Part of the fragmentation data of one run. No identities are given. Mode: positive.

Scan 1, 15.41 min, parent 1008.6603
86.097 17
98.985 3
125.000 11
184.073 100
185.077 7
186.078 2
813.676 4
814.631 22
815.635 4

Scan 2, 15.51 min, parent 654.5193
69.070 1
242.247 4
250.253 2
280.263 7
298.274 5
316.284 2
320.256 13
356.232 2
392.314 2
596.561 3
618.543 59
619.546 10
654.519 100

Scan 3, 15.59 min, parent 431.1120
92.023 2
116.968 100
134.979 7
152.988 2
165.091 3
195.036 96
196.040 4
237.083 71

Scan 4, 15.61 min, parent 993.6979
86.097 15
125.000 9
184.073 100
799.667 17
800.671 3

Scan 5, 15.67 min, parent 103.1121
53.003 35
58.066 20
59.050 11
60.045 20
60.053 10
60.081 5
61.029 100
67.990 3
72.081 5
74.097 45
84.081 5
92.025 2

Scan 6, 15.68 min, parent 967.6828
86.097 15
125.000 8
184.073 100
773.651 14
774.650 4

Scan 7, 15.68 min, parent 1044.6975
86.097 17
125.000 10
184.073 100
850.667 27
851.670 6

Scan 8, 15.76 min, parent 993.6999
86.097 16
125.000 10
184.073 100
185.077 6
799.667 11
800.668 10

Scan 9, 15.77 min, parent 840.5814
86.097 4
116.968 75
125.000 3
134.979 3
152.989 2
184.073 20
195.036 100
196.040 2
646.554 2

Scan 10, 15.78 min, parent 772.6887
57.071 2
86.097 6
116.968 12
125.000 4
184.073 38
195.036 14
237.083 12
284.330 5
536.612 100
537.616 13

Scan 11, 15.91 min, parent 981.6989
86.097 14
125.000 9
184.073 100
787.668 16
788.672 3

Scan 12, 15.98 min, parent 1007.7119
86.097 14
125.000 9
184.073 100
813.683 18
814.686 3

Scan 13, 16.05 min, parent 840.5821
60.045 3
60.082 3
74.061 4
86.097 17
116.968 80
125.000 10
134.979 3
184.073 97
185.077 6
195.036 100
316.240 3
348.266 5
646.552 26
647.556 4

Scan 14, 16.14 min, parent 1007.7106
86.097 16
125.000 9
184.073 100
185.078 2
813.685 18
814.689 4

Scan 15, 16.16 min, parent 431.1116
116.968 96
134.978 8
152.989 2
195.036 100
237.083 76

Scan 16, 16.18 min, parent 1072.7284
86.097 18
98.984 2
125.000 11
184.073 100
185.077 2
306.279 3
878.698 28
879.702 5

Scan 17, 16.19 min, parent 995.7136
86.097 16
125.000 9
184.073 100
801.683 16
802.687 3

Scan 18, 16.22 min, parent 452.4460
57.034 18
57.071 9
71.086 4
73.029 4
89.060 13
92.021 13
155.070 9
163.133 7
338.378 100
339.381 11
378.410 10
382.405 7
396.420 31
452.443 59

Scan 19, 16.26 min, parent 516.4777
57.071 9
58.066 6
69.070 2
71.086 7
85.102 4
92.023 11
176.800 2
269.246 6
338.377 100
339.380 10
366.406 14
410.979 2
516.474 48

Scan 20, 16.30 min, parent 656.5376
57.071 5
60.045 23
69.070 4
71.086 4
81.070 5
83.086 4
95.086 5
280.263 7
316.239 12
334.250 33
335.254 4
376.261 100
377.263 9
615.526 3

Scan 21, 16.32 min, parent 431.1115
85.065 2
92.018 3
92.024 6
116.968 100
134.979 10
152.989 2
165.091 6
195.036 99
237.083 86
237.107 2

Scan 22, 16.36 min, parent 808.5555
116.968 75
134.979 3
152.989 2
195.036 100
196.039 2
280.263 2
316.240 13
334.250 7
614.527 21
615.530 3

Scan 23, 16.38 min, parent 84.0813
52.016 4
52.918 4
53.003 34
55.055 100
84.081 37

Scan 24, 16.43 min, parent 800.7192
57.071 2
86.097 9
116.968 14
125.000 5
184.073 54
195.036 15
237.083 13
564.644 100
565.647 16

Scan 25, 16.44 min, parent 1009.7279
86.097 15
125.000 10
184.073 100
815.699 17
816.702 3

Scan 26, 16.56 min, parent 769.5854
60.082 3
70.066 4
82.066 3
84.081 4
86.097 4
128.071 100
141.066 14
184.073 17
299.213 5
309.297 2
310.309 3
471.298 65
472.302 6
489.308 10

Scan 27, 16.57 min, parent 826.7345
59.061 3
69.070 2
86.097 8
116.968 30
125.000 4
184.073 45
195.036 40
237.083 12
282.315 2
340.394 2
590.659 100
591.662 16

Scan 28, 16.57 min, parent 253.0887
59.061 100
108.927 48
116.968 51
126.937 9
132.963 13
150.956 3
168.984 36
193.003 4
195.036 45
211.030 3

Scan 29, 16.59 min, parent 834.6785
81.071 1
86.097 9
87.100 1
92.022 2
100.113 1
104.107 1
125.000 4
146.982 1
184.073 34
185.077 5
186.078 5
187.081 1
195.036 1
834.679 100

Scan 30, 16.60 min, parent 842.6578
60.082 3
86.097 13
116.968 71
125.000 8
134.978 2
152.989 2
184.073 75
185.077 4
195.036 100
196.039 2
278.284 2

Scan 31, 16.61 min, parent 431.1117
116.968 98
134.978 8
152.989 4
165.091 4
195.036 100
237.082 84
238.086 3

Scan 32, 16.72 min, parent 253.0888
59.061 100
90.917 2
92.020 4
108.927 53
116.968 49
126.937 9
132.963 14
134.979 2
150.956 3
150.974 2
168.984 38
193.003 3
195.036 41
211.031 4

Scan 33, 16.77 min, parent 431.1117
116.968 88
134.978 6
152.989 3
165.091 3
195.036 100
237.083 87
238.085 3

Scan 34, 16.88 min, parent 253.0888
59.061 100
92.022 5
108.927 62
116.968 56
126.937 11
132.963 16
150.956 3
150.973 5
168.984 38
193.003 5
195.036 47
211.031 5

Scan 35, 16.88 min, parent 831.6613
60.081 3
86.097 11
116.968 73
117.971 3
125.000 7
134.979 3
152.989 2
184.073 62
185.077 7
195.036 100
196.039 9
593.678 3
594.681 7

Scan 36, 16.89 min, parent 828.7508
71.086 2
86.097 3
116.968 16
184.073 22
195.036 19
237.083 13
284.331 3
340.394 2
592.675 100
593.678 17

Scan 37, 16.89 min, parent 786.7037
57.071 2
86.097 4
125.000 2
184.073 24
284.331 3
340.393 3
592.675 100
593.678 18

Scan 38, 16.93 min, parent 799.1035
86.097 3
92.020 2
184.073 15
217.018 100
218.021 2
411.047 25

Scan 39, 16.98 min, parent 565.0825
116.968 62
118.984 3
134.978 2
159.015 3
184.856 3
192.897 2
195.036 100
196.039 2
268.949 7
310.996 6
329.007 9
353.044 3
371.054 68
372.056 3

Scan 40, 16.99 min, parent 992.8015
81.070 4
95.086 4
184.073 7
282.279 45
283.282 4
306.279 8
307.301 3
308.294 100
309.298 6
310.310 43
311.313 3
585.524 3
587.537 6
613.554 4

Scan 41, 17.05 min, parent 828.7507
116.968 16
184.073 12
195.036 24
237.083 14
592.675 100
593.678 15

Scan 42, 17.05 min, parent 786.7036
86.097 7
125.000 5
184.073 45
195.036 3
592.675 100
593.678 17

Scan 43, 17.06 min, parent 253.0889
59.061 100
92.024 3
108.927 61
116.968 53
126.937 9
132.963 15
150.956 6
150.973 3
168.984 43
193.003 4
195.036 44
211.031 6

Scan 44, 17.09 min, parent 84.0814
53.003 24
55.055 100
76.977 4
84.081 26

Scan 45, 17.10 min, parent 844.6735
116.968 68
134.979 3
152.989 2
184.073 11
195.036 100
196.040 2

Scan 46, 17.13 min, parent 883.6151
67.055 3
69.071 2
81.070 4
86.097 3
93.070 2
95.086 4
109.101 2
116.968 62
134.978 2
184.073 16
195.036 100
217.017 3
688.570 3

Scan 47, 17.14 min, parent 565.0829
116.968 64
118.984 4
134.978 3
159.015 4
184.856 4
192.897 3
195.036 100
196.039 2
268.949 7
310.996 5
329.007 8
353.043 3
371.054 68
372.056 3

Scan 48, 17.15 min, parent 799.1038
86.097 5
125.000 2
184.073 23
217.018 100
218.021 2
264.268 3
411.047 23

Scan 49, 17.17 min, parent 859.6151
86.097 6
116.968 68
125.000 3
134.978 3
152.989 2
184.073 33
185.076 3
195.036 100
196.039 2

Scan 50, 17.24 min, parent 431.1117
116.968 95
134.978 7
152.989 4
165.091 3
195.036 100
196.039 2
237.083 80
238.085 2

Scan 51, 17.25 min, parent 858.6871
86.097 7
116.968 71
125.000 3
134.978 3
152.989 2
184.073 40
195.036 100
196.039 5

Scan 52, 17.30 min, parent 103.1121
53.003 25
58.066 32
58.068 4
59.050 14
60.045 25
60.053 5
60.082 7
61.029 100
72.081 5
74.097 78
92.019 4
92.024 7

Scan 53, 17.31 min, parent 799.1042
86.097 3
184.073 16
217.018 100
218.021 2
411.046 30

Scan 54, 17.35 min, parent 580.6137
57.071 6
58.066 2
59.061 100
69.071 2
71.086 6
102.055 3
195.035 2
268.299 18
269.303 17
284.330 4
314.305 5
522.563 2

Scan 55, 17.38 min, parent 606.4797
57.071 4
59.061 8
69.071 4
71.086 5
92.020 3
116.968 63
195.036 100
217.018 23
218.021 7
268.299 7
296.331 4
300.325 3
412.451 11
564.603 3

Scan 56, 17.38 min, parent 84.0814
53.003 9
55.055 100
75.943 5
84.081 20

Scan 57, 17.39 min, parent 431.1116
92.020 3
116.968 93
134.979 8
152.989 3
165.091 2
195.036 100
196.040 3
237.083 71
238.086 2

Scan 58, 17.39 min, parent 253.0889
59.061 100
90.916 2
92.020 3
108.927 66
116.968 51
126.937 11
132.963 17
150.956 4
150.973 4
168.984 51
193.004 4
195.036 46
211.031 8

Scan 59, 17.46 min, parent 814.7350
57.071 3
68.968 5
71.086 3
86.097 6
125.000 3
184.073 42
312.362 2
340.393 2
620.706 100
621.709 20

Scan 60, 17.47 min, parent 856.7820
68.968 5
71.086 2
116.968 16
195.036 19
237.083 15
312.362 3
340.393 2
620.706 100
621.709 18

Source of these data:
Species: Homo sapiens
Acquired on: Q-Exactive MS
Study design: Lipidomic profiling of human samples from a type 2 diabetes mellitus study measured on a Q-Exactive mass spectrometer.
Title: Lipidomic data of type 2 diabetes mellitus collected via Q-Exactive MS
